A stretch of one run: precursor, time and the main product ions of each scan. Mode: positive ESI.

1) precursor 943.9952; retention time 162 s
215.067 : 98; 311.177 : 111; 671.920 : 100; 743.762 : 122; 756.868 : 107; 763.695 : 93; 809.652 : 104; 818.688 : 102; 828.667 : 93; 840.149 : 104; 850.642 : 93; 857.767 : 125; 859.254 : 93; 866.950 : 100; 871.092 : 105; 872.026 : 102; 914.642 : 107; 943.993 : 1000

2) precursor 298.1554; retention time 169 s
108.083 : 52; 116.047 : 96; 120.082 : 84; 133.074 : 93; 134.080 : 51; 154.032 : 63; 158.052 : 65; 159.112 : 51; 208.093 : 49; 229.068 : 49; 238.971 : 49; 239.287 : 55; 240.140 : 103; 240.987 : 73; 257.989 : 53; 273.187 : 60; 296.136 : 123; 298.153 : 1000

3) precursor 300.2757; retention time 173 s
140.143 : 155; 156.103 : 86; 163.038 : 95; 179.109 : 83; 179.955 : 78; 193.123 : 99; 197.108 : 89; 200.954 : 70; 217.949 : 78; 222.011 : 71; 235.167 : 129; 239.028 : 78; 258.959 : 83; 258.997 : 73; 282.185 : 80; 292.259 : 78; 298.148 : 127; 300.276 : 1000

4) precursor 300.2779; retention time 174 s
140.139 : 140; 141.142 : 145; 162.972 : 85; 171.124 : 47; 199.889 : 46; 209.150 : 62; 222.016 : 48; 231.007 : 50; 232.913 : 53; 235.188 : 54; 243.095 : 46; 250.096 : 47; 261.180 : 47; 263.731 : 50; 276.166 : 48; 298.102 : 50; 298.149 : 86; 300.277 : 1000

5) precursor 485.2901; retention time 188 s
110.972 : 249; 246.049 : 274; 265.145 : 318; 288.933 : 239; 291.150 : 254; 323.215 : 274; 323.960 : 264; 341.038 : 279; 355.322 : 293; 412.274 : 423; 413.266 : 1000; 422.056 : 274; 428.154 : 259; 430.295 : 368; 462.549 : 264; 466.320 : 468; 470.286 : 507; 485.293 : 562

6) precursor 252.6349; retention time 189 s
144.061 : 618; 147.113 : 559; 160.033 : 569; 167.024 : 520; 176.017 : 569; 185.120 : 520; 200.098 : 539; 200.117 : 618; 208.079 : 579; 217.092 : 510; 224.145 : 529; 228.211 : 618; 236.904 : 529; 237.150 : 510; 237.189 : 529; 250.087 : 726; 250.157 : 1000; 251.129 : 706

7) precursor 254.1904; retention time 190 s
178.958 : 87; 181.103 : 74; 186.080 : 81; 194.099 : 78; 196.957 : 75; 197.115 : 119; 207.113 : 81; 213.134 : 75; 214.922 : 77; 215.138 : 90; 222.121 : 102; 225.150 : 77; 235.118 : 84; 237.148 : 102; 240.168 : 75; 244.127 : 78; 252.172 : 389; 254.189 : 1000

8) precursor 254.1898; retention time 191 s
123.079 : 65; 155.108 : 65; 175.078 : 117; 178.944 : 142; 197.112 : 64; 201.186 : 73; 210.124 : 67; 210.905 : 69; 217.080 : 85; 224.144 : 102; 225.095 : 67; 231.976 : 62; 236.129 : 62; 236.949 : 69; 238.152 : 70; 252.174 : 219; 252.235 : 64; 254.190 : 1000

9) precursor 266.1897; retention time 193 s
95.084 : 54; 123.117 : 52; 145.097 : 46; 146.007 : 57; 174.991 : 60; 182.100 : 54; 185.056 : 85; 188.937 : 52; 194.096 : 51; 209.114 : 66; 223.131 : 48; 224.161 : 51; 235.100 : 62; 236.151 : 54; 241.911 : 52; 246.912 : 55; 264.171 : 117; 266.189 : 1000

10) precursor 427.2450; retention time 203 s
158.967 : 87; 171.118 : 83; 203.103 : 103; 247.127 : 1000; 247.163 : 100; 248.136 : 137; 249.087 : 83; 250.174 : 187; 261.099 : 89; 272.885 : 74; 292.132 : 68; 295.130 : 93; 299.120 : 66; 315.143 : 71; 347.011 : 69; 349.995 : 71; 368.028 : 83; 427.241 : 100

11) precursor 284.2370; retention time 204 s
135.112 : 91; 136.125 : 89; 145.068 : 85; 203.103 : 406; 204.106 : 370; 206.895 : 89; 207.187 : 127; 215.085 : 83; 221.114 : 98; 223.086 : 87; 223.128 : 89; 237.081 : 136; 240.181 : 87; 243.191 : 94; 247.168 : 89; 282.165 : 100; 282.222 : 103; 284.236 : 1000

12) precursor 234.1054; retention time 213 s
122.059 : 61; 131.041 : 65; 135.056 : 96; 137.090 : 67; 143.054 : 103; 164.084 : 63; 174.060 : 68; 176.046 : 75; 183.852 : 67; 186.053 : 71; 186.098 : 160; 187.100 : 71; 189.087 : 84; 190.925 : 81; 194.953 : 63; 195.134 : 79; 204.061 : 73; 234.106 : 1000

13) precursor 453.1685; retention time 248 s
155.066 : 31; 173.126 : 36; 196.091 : 35; 224.127 : 43; 244.194 : 33; 275.125 : 43; 303.181 : 36; 319.201 : 34; 338.843 : 31; 341.037 : 35; 353.077 : 40; 354.863 : 33; 355.951 : 40; 374.979 : 32; 415.505 : 33; 430.912 : 32; 451.230 : 35; 453.166 : 1000

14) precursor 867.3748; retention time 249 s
367.249 : 41; 437.190 : 109; 453.167 : 1000; 454.169 : 190; 455.166 : 103; 503.156 : 45; 563.929 : 56; 613.950 : 47; 631.177 : 42; 680.167 : 47; 690.233 : 47; 705.645 : 46; 801.758 : 42; 825.832 : 50

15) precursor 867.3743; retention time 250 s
151.069 : 67; 224.965 : 56; 252.114 : 59; 329.210 : 53; 361.216 : 69; 378.811 : 81; 437.200 : 119; 438.192 : 67; 453.164 : 1000; 453.902 : 70; 454.165 : 317; 455.170 : 169; 573.827 : 67; 658.152 : 55; 664.699 : 58; 740.685 : 59; 777.412 : 64; 809.383 : 64

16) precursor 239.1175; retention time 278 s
134.058 : 89; 135.052 : 62; 147.053 : 71; 148.061 : 54; 161.052 : 55; 162.972 : 102; 176.987 : 62; 178.928 : 47; 181.129 : 62; 182.936 : 57; 197.113 : 59; 197.964 : 73; 201.096 : 60; 203.048 : 58; 219.973 : 49; 223.982 : 63; 224.092 : 53; 239.118 : 1000

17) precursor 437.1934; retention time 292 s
117.064 : 106; 165.894 : 102; 233.117 : 94; 234.184 : 76; 235.093 : 78; 327.206 : 78; 336.926 : 75; 337.182 : 83; 340.905 : 71; 357.195 : 78; 358.088 : 78; 358.219 : 166; 376.912 : 75; 394.340 : 88; 396.869 : 125; 406.018 : 76; 416.861 : 88; 437.194 : 1000

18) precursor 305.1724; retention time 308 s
177.093 : 47; 179.032 : 55; 181.008 : 48; 193.082 : 44; 201.126 : 44; 225.112 : 55; 227.096 : 68; 229.192 : 46; 257.225 : 44; 265.907 : 45; 266.966 : 65; 286.198 : 55; 286.798 : 49; 289.159 : 49; 302.845 : 51; 303.150 : 96; 303.193 : 56; 305.170 : 1000

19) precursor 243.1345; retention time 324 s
111.039 : 81; 130.966 : 96; 134.068 : 76; 157.098 : 77; 162.968 : 81; 175.089 : 60; 180.987 : 64; 204.919 : 82; 207.067 : 64; 213.154 : 79; 215.100 : 62; 221.926 : 82; 228.951 : 72; 241.160 : 92; 241.203 : 87; 243.136 : 1000

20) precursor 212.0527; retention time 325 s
101.003 : 73; 116.925 : 68; 123.082 : 53; 125.990 : 82; 133.100 : 58; 134.936 : 67; 135.054 : 193; 136.052 : 61; 137.095 : 65; 168.954 : 68; 171.090 : 73; 172.026 : 71; 176.003 : 56; 181.120 : 47; 186.960 : 70; 187.969 : 59; 193.940 : 61; 212.052 : 1000

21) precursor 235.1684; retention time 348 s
122.057 : 98; 136.057 : 58; 145.107 : 54; 150.041 : 50; 179.106 : 147; 188.100 : 51; 189.065 : 67; 190.933 : 55; 193.157 : 44; 194.143 : 77; 197.110 : 51; 214.921 : 59; 217.958 : 53; 222.124 : 50; 224.927 : 46; 226.102 : 61; 233.129 : 54; 235.168 : 1000

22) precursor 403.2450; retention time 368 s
178.095 : 277; 179.065 : 116; 207.101 : 310; 219.098 : 1000; 220.101 : 265; 233.109 : 132; 245.148 : 115; 271.168 : 203; 273.138 : 243; 274.152 : 907; 275.156 : 226; 291.153 : 113; 315.157 : 449; 316.157 : 234; 385.231 : 316; 386.234 : 108; 401.226 : 180; 403.245 : 954

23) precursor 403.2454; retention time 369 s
123.037 : 122; 151.114 : 116; 173.095 : 119; 180.073 : 140; 219.098 : 561; 220.105 : 200; 231.134 : 114; 271.170 : 253; 273.142 : 164; 274.152 : 979; 275.158 : 326; 306.142 : 155; 315.157 : 710; 316.160 : 174; 384.220 : 129; 385.229 : 121; 401.233 : 171; 403.244 : 1000

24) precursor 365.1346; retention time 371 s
108.039 : 62; 129.070 : 61; 143.085 : 61; 145.102 : 107; 159.113 : 76; 161.132 : 67; 183.119 : 69; 187.080 : 61; 210.102 : 66; 229.119 : 92; 269.966 : 77; 293.141 : 69; 324.199 : 61; 329.245 : 183; 345.241 : 112; 346.266 : 65; 363.217 : 70; 365.133 : 1000

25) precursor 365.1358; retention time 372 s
105.065 : 57; 158.960 : 129; 201.124 : 68; 202.130 : 49; 206.929 : 50; 239.102 : 49; 239.172 : 72; 243.138 : 66; 247.168 : 61; 264.160 : 52; 288.033 : 60; 299.199 : 68; 325.160 : 54; 327.198 : 54; 327.240 : 54; 363.212 : 200; 363.255 : 101; 365.136 : 1000

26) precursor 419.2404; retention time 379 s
118.038 : 103; 131.046 : 80; 157.063 : 65; 167.065 : 116; 178.095 : 104; 180.081 : 61; 191.106 : 60; 219.097 : 1000; 220.101 : 205; 235.092 : 102; 247.129 : 494; 248.130 : 89; 273.145 : 527; 274.149 : 84; 287.159 : 86; 331.148 : 99; 354.050 : 66; 419.240 : 333

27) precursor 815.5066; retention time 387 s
145.104 : 102; 179.066 : 312; 219.099 : 260; 219.135 : 101; 261.115 : 106; 263.119 : 101; 287.155 : 205; 327.202 : 101; 331.151 : 715; 332.152 : 263; 347.148 : 128; 395.230 : 101; 403.245 : 101; 419.186 : 128; 419.240 : 1000; 420.243 : 311; 581.731 : 102; 815.513 : 459

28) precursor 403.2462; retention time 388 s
178.095 : 286; 179.067 : 127; 179.099 : 59; 191.103 : 53; 217.115 : 36; 231.133 : 48; 232.142 : 49; 247.129 : 70; 259.129 : 108; 273.144 : 53; 274.151 : 108; 276.129 : 44; 315.155 : 47; 343.188 : 36; 385.234 : 154; 386.240 : 111; 387.240 : 35; 403.244 : 1000

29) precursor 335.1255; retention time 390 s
134.999 : 32; 136.088 : 37; 143.085 : 28; 151.038 : 33; 158.110 : 28; 159.113 : 28; 174.100 : 33; 185.134 : 36; 231.086 : 40; 256.308 : 32; 258.274 : 36; 259.090 : 33; 279.065 : 32; 289.237 : 35; 295.159 : 30; 319.238 : 33; 333.211 : 115; 335.125 : 1000

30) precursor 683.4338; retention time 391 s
99.039 : 88; 157.100 : 97; 206.086 : 95; 233.157 : 109; 241.002 : 99; 275.126 : 86; 299.168 : 93; 306.174 : 107; 315.152 : 97; 347.171 : 90; 373.236 : 147; 403.247 : 187; 404.249 : 149; 415.182 : 95; 425.227 : 109; 572.809 : 91; 598.340 : 135; 683.436 : 1000

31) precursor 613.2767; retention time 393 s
301.140 : 225; 302.143 : 103; 335.125 : 1000; 336.128 : 390; 337.128 : 74

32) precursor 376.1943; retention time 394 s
107.087 : 36; 108.087 : 29; 134.094 : 305; 136.099 : 30; 143.079 : 29; 149.119 : 44; 186.025 : 32; 189.029 : 35; 239.139 : 42; 240.134 : 29; 272.894 : 31; 301.139 : 198; 302.146 : 33; 304.100 : 43; 305.107 : 54; 306.089 : 29; 309.207 : 29; 376.192 : 1000

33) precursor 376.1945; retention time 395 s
118.077 : 14; 129.071 : 15; 133.091 : 14; 134.096 : 229; 161.095 : 14; 163.073 : 20; 169.094 : 15; 174.134 : 15; 177.125 : 14; 195.084 : 15; 225.113 : 15; 283.133 : 15; 301.141 : 39; 304.103 : 18; 304.796 : 14; 305.103 : 48; 374.198 : 22; 376.194 : 1000

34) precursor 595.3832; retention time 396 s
173.127 : 56; 183.098 : 53; 199.103 : 51; 220.934 : 54; 240.014 : 53; 301.139 : 95; 317.114 : 166; 339.302 : 54; 347.049 : 50; 429.498 : 51; 435.845 : 52; 448.286 : 55; 469.316 : 82; 509.266 : 71; 531.826 : 51; 553.806 : 67; 593.394 : 62; 595.383 : 1000

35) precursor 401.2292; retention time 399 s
139.069 : 112; 217.047 : 129; 217.118 : 169; 219.100 : 146; 229.116 : 253; 230.121 : 167; 231.091 : 133; 259.132 : 170; 263.119 : 163; 301.140 : 1000; 302.144 : 273; 303.149 : 187; 313.141 : 583; 314.141 : 215; 381.120 : 152; 383.229 : 229; 386.243 : 137; 401.226 : 545

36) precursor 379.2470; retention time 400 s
111.046 : 112; 115.036 : 169; 121.109 : 110; 135.077 : 124; 141.067 : 162; 157.097 : 155; 164.112 : 112; 177.089 : 150; 177.133 : 163; 183.074 : 136; 299.198 : 127; 301.138 : 1000; 302.143 : 337; 316.225 : 105; 345.237 : 120; 361.240 : 127; 376.190 : 110; 377.224 : 143

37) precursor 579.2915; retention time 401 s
97.107 : 76; 135.014 : 89; 171.111 : 103; 181.067 : 74; 243.030 : 87; 255.205 : 76; 273.194 : 79; 290.138 : 123; 299.154 : 70; 301.138 : 1000; 302.142 : 153; 356.857 : 81; 358.208 : 86; 387.265 : 91; 401.235 : 87; 418.880 : 87; 492.817 : 89; 521.333 : 70

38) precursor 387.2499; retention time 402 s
91.055 : 77; 147.012 : 78; 148.993 : 102; 159.115 : 65; 205.078 : 65; 217.019 : 74; 223.117 : 113; 224.128 : 73; 263.071 : 77; 263.126 : 83; 295.082 : 68; 301.135 : 86; 309.155 : 76; 337.928 : 90; 365.113 : 78; 385.231 : 422; 385.290 : 70; 387.247 : 1000

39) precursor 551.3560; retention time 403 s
127.032 : 23; 133.095 : 23; 156.077 : 21; 177.085 : 18; 190.035 : 21; 217.093 : 20; 257.842 : 25; 287.139 : 18; 301.141 : 44; 303.158 : 21; 312.950 : 20; 417.733 : 19; 419.235 : 20; 450.155 : 19; 482.804 : 26; 485.331 : 19; 510.035 : 18; 551.355 : 1000

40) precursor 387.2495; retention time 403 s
116.059 : 46; 132.062 : 44; 136.067 : 46; 180.075 : 46; 205.092 : 42; 222.105 : 43; 222.902 : 48; 223.121 : 90; 224.120 : 52; 241.092 : 52; 307.114 : 42; 322.929 : 46; 334.363 : 51; 358.213 : 45; 368.303 : 44; 369.248 : 58; 385.233 : 155; 387.249 : 1000

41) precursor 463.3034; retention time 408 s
127.034 : 72; 171.056 : 47; 199.090 : 75; 202.991 : 44; 215.088 : 45; 219.096 : 43; 246.114 : 46; 249.143 : 48; 255.173 : 47; 306.144 : 41; 365.147 : 46; 366.200 : 59; 377.186 : 41; 419.168 : 42; 420.196 : 47; 438.194 : 42; 461.319 : 41; 463.301 : 1000

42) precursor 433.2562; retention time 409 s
137.054 : 145; 160.055 : 88; 191.099 : 75; 192.109 : 133; 193.083 : 289; 194.086 : 85; 208.100 : 91; 221.115 : 184; 233.113 : 1000; 234.114 : 358; 247.130 : 378; 257.148 : 75; 287.157 : 260; 301.147 : 97; 327.156 : 95; 345.167 : 175; 346.165 : 78; 400.255 : 102

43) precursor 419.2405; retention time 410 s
179.069 : 270; 193.080 : 235; 205.085 : 214; 219.098 : 714; 220.102 : 343; 233.112 : 438; 246.122 : 270; 273.113 : 198; 273.154 : 217; 287.160 : 334; 291.120 : 392; 314.148 : 226; 328.182 : 233; 331.146 : 251; 385.236 : 1000; 386.234 : 468; 401.225 : 228; 417.258 : 263

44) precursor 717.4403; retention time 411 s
182.086 : 48; 189.087 : 51; 219.105 : 82; 325.211 : 49; 360.895 : 48; 369.346 : 50; 370.210 : 1000; 371.215 : 216; 372.231 : 91; 373.243 : 48; 375.246 : 149; 388.221 : 67; 413.289 : 62; 419.177 : 85; 519.122 : 49; 531.838 : 55; 643.781 : 52; 717.444 : 66

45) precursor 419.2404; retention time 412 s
193.080 : 646; 219.097 : 1000; 233.113 : 456; 246.128 : 396; 247.129 : 284; 251.086 : 375; 259.126 : 269; 271.171 : 323; 275.128 : 405; 287.157 : 417; 292.122 : 260; 329.172 : 284; 331.150 : 335; 385.232 : 897; 386.235 : 323; 387.239 : 245; 417.255 : 571; 419.237 : 453

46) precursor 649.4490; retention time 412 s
87.929 : 116; 249.171 : 106; 252.164 : 90; 259.102 : 71; 261.082 : 93; 272.897 : 81; 301.140 : 252; 302.147 : 193; 305.188 : 106; 370.212 : 118; 378.896 : 78; 394.248 : 76; 401.242 : 63; 412.240 : 63; 474.818 : 81; 540.362 : 75; 561.379 : 65; 649.444 : 1000

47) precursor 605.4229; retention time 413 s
130.040 : 70; 133.982 : 93; 191.098 : 81; 213.061 : 81; 233.118 : 92; 277.099 : 78; 297.205 : 76; 303.150 : 69; 329.164 : 79; 368.008 : 67; 393.222 : 83; 450.948 : 73; 452.864 : 70; 471.282 : 69; 512.828 : 73; 513.478 : 93; 545.776 : 97; 605.422 : 1000

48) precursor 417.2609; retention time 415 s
167.065 : 88; 179.069 : 85; 181.081 : 86; 192.112 : 209; 193.082 : 197; 219.101 : 244; 231.135 : 91; 233.113 : 84; 235.067 : 81; 235.087 : 87; 246.120 : 84; 251.085 : 174; 274.157 : 115; 287.161 : 132; 288.172 : 82; 385.228 : 381; 400.252 : 132; 417.261 : 1000

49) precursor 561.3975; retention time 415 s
133.077 : 76; 133.100 : 95; 175.146 : 93; 240.152 : 98; 241.160 : 79; 274.950 : 97; 303.196 : 90; 312.928 : 83; 315.663 : 93; 373.228 : 88; 390.244 : 76; 425.112 : 86; 431.207 : 76; 463.200 : 86; 476.448 : 83; 483.285 : 76; 559.368 : 85; 561.397 : 1000

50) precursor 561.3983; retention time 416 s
195.117 : 80; 220.933 : 53; 223.125 : 53; 266.118 : 59; 271.139 : 60; 286.158 : 60; 288.915 : 98; 291.166 : 71; 304.334 : 53; 321.196 : 54; 322.185 : 55; 325.089 : 64; 464.280 : 54; 521.034 : 73; 540.346 : 55; 545.317 : 55; 559.303 : 52; 561.396 : 1000

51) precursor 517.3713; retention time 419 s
137.095 : 57; 195.034 : 60; 205.141 : 57; 220.930 : 78; 226.947 : 56; 230.082 : 69; 281.130 : 60; 311.202 : 52; 313.242 : 52; 323.187 : 57; 359.250 : 61; 361.180 : 55; 389.930 : 71; 468.868 : 70; 476.314 : 60; 506.266 : 57; 513.227 : 64; 517.370 : 1000

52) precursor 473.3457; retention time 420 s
126.059 : 106; 131.084 : 91; 135.124 : 88; 149.063 : 91; 165.126 : 88; 174.076 : 88; 191.104 : 82; 199.150 : 113; 229.087 : 84; 236.123 : 98; 295.240 : 84; 324.243 : 88; 331.165 : 106; 360.039 : 86; 374.202 : 88; 385.236 : 102; 441.824 : 111; 473.345 : 1000

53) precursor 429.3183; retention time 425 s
128.062 : 71; 129.050 : 59; 191.156 : 77; 193.081 : 85; 203.102 : 61; 233.117 : 63; 233.196 : 61; 247.129 : 81; 259.173 : 70; 264.131 : 64; 293.143 : 73; 301.137 : 78; 305.135 : 79; 345.165 : 107; 399.244 : 91; 426.222 : 71; 427.256 : 61; 429.317 : 1000

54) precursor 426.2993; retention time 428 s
106.075 : 104; 131.087 : 98; 176.110 : 168; 187.143 : 94; 257.233 : 128; 258.155 : 94; 258.226 : 146; 283.129 : 92; 288.936 : 130; 302.697 : 94; 314.335 : 102; 339.210 : 96; 357.154 : 102; 385.177 : 100; 408.307 : 96; 423.436 : 166; 424.424 : 100; 426.299 : 1000

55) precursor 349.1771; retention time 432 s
107.088 : 43; 190.991 : 51; 209.108 : 40; 214.919 : 40; 215.929 : 40; 221.120 : 36; 234.188 : 35; 261.148 : 58; 270.314 : 53; 275.158 : 40; 279.913 : 40; 289.948 : 38; 302.229 : 36; 311.016 : 40; 334.217 : 46; 346.159 : 39; 347.221 : 47; 349.177 : 1000

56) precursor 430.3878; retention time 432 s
140.144 : 108; 168.137 : 110; 175.030 : 112; 192.107 : 130; 207.107 : 106; 207.147 : 112; 216.108 : 99; 237.111 : 96; 305.135 : 227; 311.293 : 532; 312.296 : 142; 314.320 : 114; 315.200 : 103; 353.149 : 103; 375.176 : 106; 399.250 : 286; 428.256 : 122; 430.387 : 1000

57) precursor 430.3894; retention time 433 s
122.033 : 77; 133.125 : 80; 146.029 : 79; 175.112 : 96; 203.096 : 73; 233.116 : 128; 247.168 : 79; 248.133 : 142; 260.135 : 112; 269.148 : 83; 273.181 : 76; 277.242 : 117; 311.294 : 767; 312.298 : 111; 313.312 : 77; 399.245 : 171; 409.291 : 77; 430.388 : 1000

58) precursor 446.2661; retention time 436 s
179.072 : 96; 185.021 : 91; 189.044 : 83; 201.130 : 75; 203.060 : 80; 207.100 : 199; 208.108 : 78; 229.155 : 114; 240.922 : 75; 280.177 : 83; 287.161 : 70; 322.693 : 72; 392.983 : 76; 428.261 : 146; 429.267 : 229; 430.270 : 168; 444.247 : 132; 446.268 : 1000

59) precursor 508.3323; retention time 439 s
155.913 : 23; 157.100 : 73; 175.079 : 24; 185.125 : 21; 199.146 : 22; 223.125 : 30; 224.131 : 28; 240.147 : 141; 241.152 : 38; 241.194 : 452; 242.199 : 67; 262.075 : 23; 286.221 : 30; 363.267 : 27; 372.886 : 22; 416.237 : 23; 462.241 : 22; 508.332 : 1000

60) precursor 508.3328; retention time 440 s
59.907 : 21; 90.974 : 20; 107.098 : 23; 129.071 : 20; 133.077 : 34; 157.100 : 61; 185.134 : 38; 202.093 : 18; 223.121 : 33; 224.125 : 41; 240.147 : 150; 241.151 : 34; 241.195 : 451; 242.198 : 120; 413.096 : 19; 483.276 : 23; 508.332 : 1000

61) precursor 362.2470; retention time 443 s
107.081 : 80; 129.066 : 99; 145.099 : 400; 146.100 : 79; 157.100 : 265; 159.119 : 75; 177.127 : 67; 193.021 : 99; 216.125 : 68; 217.118 : 69; 223.964 : 69; 273.167 : 72; 277.119 : 73; 284.322 : 76; 317.213 : 68; 318.203 : 75; 323.200 : 127; 362.247 : 1000

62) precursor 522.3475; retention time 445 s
143.088 : 65; 155.084 : 64; 159.112 : 121; 173.131 : 539; 185.129 : 145; 213.163 : 58; 223.118 : 93; 240.148 : 317; 241.148 : 148; 256.208 : 68; 300.231 : 140; 360.847 : 59; 370.181 : 62; 429.283 : 58; 507.296 : 62; 519.854 : 59; 520.693 : 65; 522.347 : 1000

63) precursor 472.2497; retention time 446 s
107.065 : 81; 149.100 : 83; 165.017 : 94; 192.063 : 84; 218.147 : 94; 223.122 : 290; 224.127 : 103; 233.107 : 126; 239.035 : 83; 240.150 : 81; 248.117 : 153; 285.156 : 100; 313.221 : 98; 355.195 : 94; 415.239 : 87; 452.290 : 83; 464.186 : 81; 472.248 : 1000

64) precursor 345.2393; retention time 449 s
59.998 : 42; 141.128 : 47; 152.937 : 41; 155.081 : 42; 159.967 : 46; 189.161 : 44; 229.114 : 50; 242.137 : 54; 265.190 : 44; 268.236 : 57; 270.313 : 43; 287.092 : 42; 293.096 : 43; 326.336 : 40; 343.128 : 46; 343.166 : 45; 343.202 : 64; 345.240 : 1000

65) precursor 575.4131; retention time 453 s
98.090 : 56; 119.080 : 66; 206.154 : 55; 216.919 : 76; 229.156 : 64; 235.142 : 61; 259.212 : 69; 271.322 : 58; 274.185 : 75; 305.909 : 75; 372.909 : 58; 387.858 : 76; 461.236 : 61; 463.281 : 70; 479.281 : 64; 508.297 : 79; 511.339 : 69; 575.413 : 1000

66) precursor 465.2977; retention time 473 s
135.119 : 67; 223.063 : 89; 295.096 : 117; 296.101 : 189; 297.110 : 137; 301.154 : 64; 351.155 : 198; 352.161 : 227; 353.171 : 244; 354.174 : 148; 355.177 : 62; 371.101 : 89; 372.183 : 66; 408.228 : 401; 409.236 : 425; 410.240 : 91; 428.247 : 67; 465.296 : 1000

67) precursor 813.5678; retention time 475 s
135.040 : 106; 226.875 : 106; 257.152 : 117; 269.074 : 115; 271.165 : 104; 289.183 : 102; 323.186 : 104; 343.225 : 115; 345.245 : 104; 371.255 : 1000; 372.256 : 174; 397.278 : 102; 465.298 : 138; 467.303 : 140; 538.261 : 102; 651.197 : 113; 724.799 : 102; 811.508 : 151

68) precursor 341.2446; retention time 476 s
159.113 : 35; 163.144 : 41; 165.123 : 41; 173.032 : 40; 173.097 : 50; 175.143 : 40; 227.180 : 31; 230.966 : 34; 247.133 : 37; 285.054 : 35; 299.191 : 38; 301.207 : 69; 303.229 : 196; 321.206 : 38; 325.217 : 39; 325.257 : 38; 339.240 : 85; 341.243 : 1000

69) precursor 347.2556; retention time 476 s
163.022 : 66; 189.133 : 69; 214.921 : 68; 232.886 : 63; 233.153 : 62; 235.026 : 65; 267.164 : 69; 268.206 : 78; 282.228 : 73; 299.205 : 62; 299.898 : 76; 303.230 : 72; 304.229 : 73; 321.385 : 66; 331.251 : 78; 336.729 : 85; 345.200 : 69; 347.251 : 1000

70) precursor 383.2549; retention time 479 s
115.055 : 74; 143.000 : 75; 159.128 : 75; 167.073 : 70; 175.139 : 65; 217.121 : 69; 235.142 : 63; 257.127 : 88; 259.127 : 105; 263.046 : 65; 271.893 : 65; 292.227 : 65; 321.226 : 68; 341.207 : 61; 343.115 : 63; 343.260 : 64; 361.172 : 63; 383.253 : 1000

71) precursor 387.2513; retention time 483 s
135.075 : 114; 177.087 : 62; 178.096 : 62; 217.119 : 563; 218.123 : 75; 219.132 : 49; 257.152 : 109; 258.159 : 1000; 259.160 : 101; 260.167 : 45; 269.148 : 52; 275.162 : 208; 287.162 : 53; 290.148 : 71; 299.161 : 578; 300.163 : 144; 369.240 : 181; 387.251 : 636

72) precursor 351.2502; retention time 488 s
149.095 : 94; 156.034 : 167; 158.117 : 90; 179.101 : 107; 208.142 : 206; 223.133 : 223; 226.117 : 165; 237.148 : 106; 238.146 : 92; 249.145 : 1000; 250.149 : 239; 263.164 : 140; 277.183 : 123; 330.259 : 92; 333.236 : 140; 348.734 : 107; 349.260 : 140; 351.252 : 753

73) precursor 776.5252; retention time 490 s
218.127 : 105; 235.129 : 44; 369.238 : 64; 387.250 : 1000; 388.254 : 244

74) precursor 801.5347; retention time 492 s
412.259 : 1000; 413.262 : 313; 801.530 : 140

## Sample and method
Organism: Cyanobacteria
Mass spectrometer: maXis
Preparation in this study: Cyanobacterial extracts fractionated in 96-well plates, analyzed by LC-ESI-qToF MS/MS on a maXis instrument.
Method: LC-ESI-qToF MS/MS, maXis
Study: Cyanobacteria
Accession: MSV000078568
